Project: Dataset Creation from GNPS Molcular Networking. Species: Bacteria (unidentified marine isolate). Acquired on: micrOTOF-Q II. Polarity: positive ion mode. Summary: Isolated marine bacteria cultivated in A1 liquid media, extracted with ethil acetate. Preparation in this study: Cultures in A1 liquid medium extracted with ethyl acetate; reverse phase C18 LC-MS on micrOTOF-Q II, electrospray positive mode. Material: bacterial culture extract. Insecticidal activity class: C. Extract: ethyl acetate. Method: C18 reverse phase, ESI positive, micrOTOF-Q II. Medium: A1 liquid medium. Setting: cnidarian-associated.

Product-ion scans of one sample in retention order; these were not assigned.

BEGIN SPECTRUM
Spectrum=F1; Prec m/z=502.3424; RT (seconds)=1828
• 377.2575   100
• 378.2607   28
• 134.0978   9
• 444.1695   6
• 379.2656   5
• 361.2211   3
END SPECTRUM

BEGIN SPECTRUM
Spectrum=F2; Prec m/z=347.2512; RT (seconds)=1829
• 347.2461   100
• 132.0775   25
• 117.0566   14
• 333.1433   13
• 106.0647   12
• 118.0667   12
• 319.1240   10
• 148.0228   9
• 304.0930   8
• 115.0553   8
• 345.2371   8
• 143.0757   8
• 158.0923   8
• 174.1272   7
• 317.2079   7
• 318.0991   7
• 317.1094   7
• 136.0194   6
• 303.0935   6
• 107.0693   5
• 329.1986   5
• 130.0661   5
• 146.0988   5
• 301.1450   5
• 303.1774   5
• 105.0529   4
• 285.1350   4
• 134.0891   3
• 144.0768   3
• 331.2010   3
• 332.2098   3
• 119.0772   3
• 275.1573   3
• 318.2288   3
• 131.0826   3
• 316.1803   3
END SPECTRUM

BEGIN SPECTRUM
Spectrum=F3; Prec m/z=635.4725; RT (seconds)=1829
• 333.1960   100
• 506.3175   46
• 283.2634   45
• 309.2798   40
• 462.3465   35
• 334.2002   25
• 337.2312   18
• 633.4537   17
• 542.3491   15
• 507.3184   15
• 504.2923   14
• 463.3508   13
• 371.2457   12
• 284.2679   11
• 510.3479   10
• 387.2735   9
• 272.1970   9
• 505.3037   8
• 130.1559   7
• 465.2583   6
• 311.2918   6
• 508.3146   6
• 619.4362   5
• 338.2279   4
• 116.0469   4
• 134.0918   4
• 369.2271   4
• 599.4553   4
• 388.2903   3
• 109.1020   3
• 372.2550   3
• 543.3560   3
• 620.4155   3
• 271.2332   3
• 490.2805   3
• 617.4131   3
END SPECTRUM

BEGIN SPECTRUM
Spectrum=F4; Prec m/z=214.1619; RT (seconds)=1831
• 117.0628   100
• 115.0509   79
• 128.0552   70
• 116.0592   55
• 130.0601   50
• 156.0793   43
• 131.0668   41
• 157.0924   33
• 95.0574   30
• 144.0825   26
• 153.0681   25
• 197.1127   23
• 91.0486   22
• 155.0679   22
• 170.0968   22
• 118.0679   20
• 106.0660   19
• 120.0675   18
• 174.0915   14
• 154.8526   14
• 172.0990   9
• 131.1452   6
END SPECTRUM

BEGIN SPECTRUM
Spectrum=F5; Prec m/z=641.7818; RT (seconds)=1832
• 451.2396   100
• 283.2618   66
• 452.2507   29
• 347.2102   27
• 378.1761   13
• 284.2661   13
• 133.0833   13
• 311.2971   12
• 348.2143   12
• 466.2334   11
• 638.6043   10
• 514.1962   10
• 639.5824   9
• 333.1879   9
• 453.2359   8
• 515.2038   7
• 623.5026   7
• 309.2617   7
• 357.3366   7
• 332.1909   6
• 377.1757   6
• 436.2067   6
• 520.3281   6
• 313.2986   6
• 319.7539   5
• 639.4026   5
• 105.0682   5
• 467.2304   5
• 134.0940   5
• 385.2523   5
• 459.2950   5
• 627.4860   5
• 109.1021   5
• 554.3329   4
• 132.0772   4
• 265.1801   4
END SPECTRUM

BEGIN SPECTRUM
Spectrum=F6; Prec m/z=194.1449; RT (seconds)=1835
• 118.0656   100
• 130.0629   100
• 119.0490   99
• 115.0514   50
• 144.0757   50
• 143.0621   48
• 117.0575   39
• 102.0396   37
• 135.0854   37
• 103.0480   36
• 131.0671   35
• 89.0363   33
• 92.0509   33
• 100.0758   32
• 126.0430   30
• 106.0713   29
• 116.0565   28
• 120.0453   26
• 129.0378   26
• 174.1425   26
• 128.0549   23
• 192.1399   17
• 114.9043   14
• 117.9641   11
• 118.9817   10
• 169.0657   6
END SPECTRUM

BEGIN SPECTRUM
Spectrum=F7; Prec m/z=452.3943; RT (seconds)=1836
• 435.3666   100
• 436.3721   17
• 285.2784   15
• 133.0851   15
• 450.4026   7
• 329.2997   6
• 391.3376   6
END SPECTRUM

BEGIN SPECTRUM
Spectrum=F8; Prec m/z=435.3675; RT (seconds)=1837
• 331.2125   100
• 433.3467   67
• 332.2171   31
• 366.3049   26
• 278.2119   18
• 105.0637   17
• 417.2776   16
• 419.3477   16
• 95.0807   16
• 301.1728   16
• 312.2369   15
• 386.2590   15
• 334.1502   15
• 317.1644   14
• 310.2464   13
• 399.3333   13
• 106.0636   13
• 316.1999   13
• 346.2409   13
• 403.1732   13
• 336.2682   12
• 411.2953   12
• 369.7019   11
• 392.2948   11
• 267.2613   11
• 367.3279   11
• 282.2254   11
• 347.2350   11
• 121.1106   10
• 389.2958   10
• 421.4521   10
• 334.2559   10
• 363.2395   10
• 261.1404   10
• 295.2157   10
• 387.2507   10
END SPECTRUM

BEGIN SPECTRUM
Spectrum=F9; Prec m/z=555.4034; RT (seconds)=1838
• 309.2775   100
• 310.2815   23
• 528.3348   11
• 385.2598   9
• 133.0862   4
• 311.2901   3
• 542.3521   3
END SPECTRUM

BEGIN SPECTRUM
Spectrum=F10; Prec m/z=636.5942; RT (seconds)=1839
• 636.5886   100
• 283.2630   30
• 309.2818   14
• 381.2141   10
• 379.2130   9
• 347.2138   7
• 311.2917   5
• 284.2644   5
• 514.1980   4
• 95.0800   4
• 466.2239   3
• 310.2803   3
• 542.3497   3
• 101.0595   3
• 634.4431   3
• 383.2174   3
• 333.1982   3
• 451.2338   2
• 307.2554   2
• 317.1594   2
• 109.0949   2
• 634.6273   2
• 467.2224   2
• 633.4536   2
• 510.3413   2
• 620.3613   2
• 331.2090   1
• 281.2507   1
• 332.1859   1
• 617.3665   1
• 130.1577   1
• 382.2300   1
• 130.0412   1
• 371.2415   1
• 619.4146   1
• 577.4197   1
END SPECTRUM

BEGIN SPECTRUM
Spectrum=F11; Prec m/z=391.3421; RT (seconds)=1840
• 389.2881   100
• 350.2916   92
• 272.1978   72
• 371.2143   67
• 372.2688   63
• 351.3009   59
• 121.0257   55
• 373.2113   55
• 274.1916   53
• 331.2126   53
• 283.1989   49
• 149.0106   48
• 273.2109   45
• 327.1726   45
• 376.2907   45
• 334.1890   44
• 320.1399   42
• 347.2607   42
• 93.0545   41
• 118.0647   41
• 318.1813   41
• 255.1028   38
• 181.8168   38
• 199.1019   38
• 256.1179   37
• 298.7026   37
• 159.1043   36
• 264.1710   36
• 278.1773   36
• 281.1993   36
• 132.0733   35
• 303.1767   35
• 349.2492   35
• 359.3073   35
• 322.2025   34
• 133.0853   33
END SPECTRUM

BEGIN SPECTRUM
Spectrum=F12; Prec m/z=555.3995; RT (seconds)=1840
• 309.2791   100
• 528.3381   29
• 310.2822   24
• 385.2657   16
• 542.3530   6
• 371.2468   6
• 133.0877   6
• 355.2145   5
• 529.3333   4
• 311.2879   4
• 386.2668   4
• 512.3038   3
END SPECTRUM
